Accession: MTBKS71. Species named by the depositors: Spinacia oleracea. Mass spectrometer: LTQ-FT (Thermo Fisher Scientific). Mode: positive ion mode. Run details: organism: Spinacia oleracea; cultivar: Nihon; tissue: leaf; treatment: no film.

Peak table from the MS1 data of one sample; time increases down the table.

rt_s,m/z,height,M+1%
1054,231.171,8.9e3,-
1054,445.213,8.6e3,-
1056,246.124,2.8e4,-
1056,791.893,1.9e4,-
1056,552.805,1.6e4,-
1056,1305.788,1.1e4,-
1056,633.501,8.1e3,-
1057,634.118,3.2e4,-
1057,614.245,1.8e4,-
1057,791.643,1.8e4,-
1057,691.021,1.8e4,-
1057,552.823,1.7e4,-
1057,789.734,1.6e4,-
1057,394.876,1.5e4,-
1057,425.251,1.4e4,-
1057,1105.627,1.3e4,-
1057,368.551,1.2e4,-
1057,502.568,1.1e4,-
1059,593.199,2.6e4,-
1061,350.117,2.0e4,-
1061,236.184,1.6e4,-
1063,503.214,1.7e4,-
1063,389.108,1.6e4,-
1063,614.269,1.5e4,-
1063,552.839,1.4e4,-
1063,406.135,1.2e4,-
1063,394.887,1.1e4,-
1065,614.259,1.8e4,-
1065,691.045,1.7e4,-
1065,789.761,1.4e4,-
1065,673.141,1.2e4,-
1065,921.376,1.1e4,-
1065,460.700,1.1e4,-
1065,425.262,1.0e4,-
1066,369.166,2.6e4,-
1066,790.395,1.8e4,-
1066,502.577,1.1e4,-
1066,541.282,1.0e4,-
1068,567.905,1.1e4,-
1070,1095.479,2.2e4,-
1070,833.409,1.3e4,21
1070,567.705,1.1e4,-
1070,381.036,7.9e3,-
1072,1095.279,2.5e4,-
1072,1095.679,2.0e4,-
1072,1095.077,1.9e4,49
1072,691.036,1.7e4,-
1072,1095.878,1.4e4,-
1072,658.535,1.3e4,-
1072,309.998,8.9e3,-
1074,473.202,1.5e4,-
1074,658.736,1.1e4,-
1076,550.178,2.4e4,25
1076,792.043,1.6e4,-
1076,791.045,1.6e4,-
1078,614.240,1.7e4,-
1078,533.151,1.5e4,-
1078,789.732,1.5e4,-
1078,552.819,1.5e4,-
1078,394.874,1.0e4,-
1078,921.350,1.0e4,-
1078,460.686,9.7e3,-
1078,425.249,9.6e3,-
1078,339.093,8.8e3,-
1080,392.021,2.6e4,-
1080,490.025,2.0e4,-
1080,489.774,2.0e4,43
1080,392.222,1.7e4,-
1080,691.022,1.4e4,-
1080,392.423,1.0e4,-
1080,425.253,9.4e3,-
1080,1135.324,8.6e3,-
1081,789.747,1.3e4,-
1081,642.223,1.1e4,-
1081,394.877,1.1e4,-
1081,460.690,9.3e3,-
1083,1106.678,9.9e3,-
1083,1106.078,8.6e3,-
1085,381.036,8.6e3,-
1087,1119.730,2.0e4,-
1087,691.014,1.6e4,-
1087,1105.609,1.0e4,-
1087,909.367,9.4e3,-
1089,696.150,1.8e4,-
1089,614.223,1.3e4,-
1089,552.802,1.1e4,-
1091,695.548,2.3e4,-
1091,579.959,2.2e4,76
1091,580.126,2.1e4,-
1091,552.811,1.1e4,-
1091,869.436,9.9e3,-
1093,540.948,2.4e4,-
1093,789.755,1.3e4,-
1093,389.109,8.9e3,-
1095,883.817,1.1e4,-
1096,691.055,1.5e4,-
1096,614.274,1.4e4,-
1096,789.775,1.3e4,-
1096,1053.719,1.3e4,253
1096,614.263,1.1e4,-
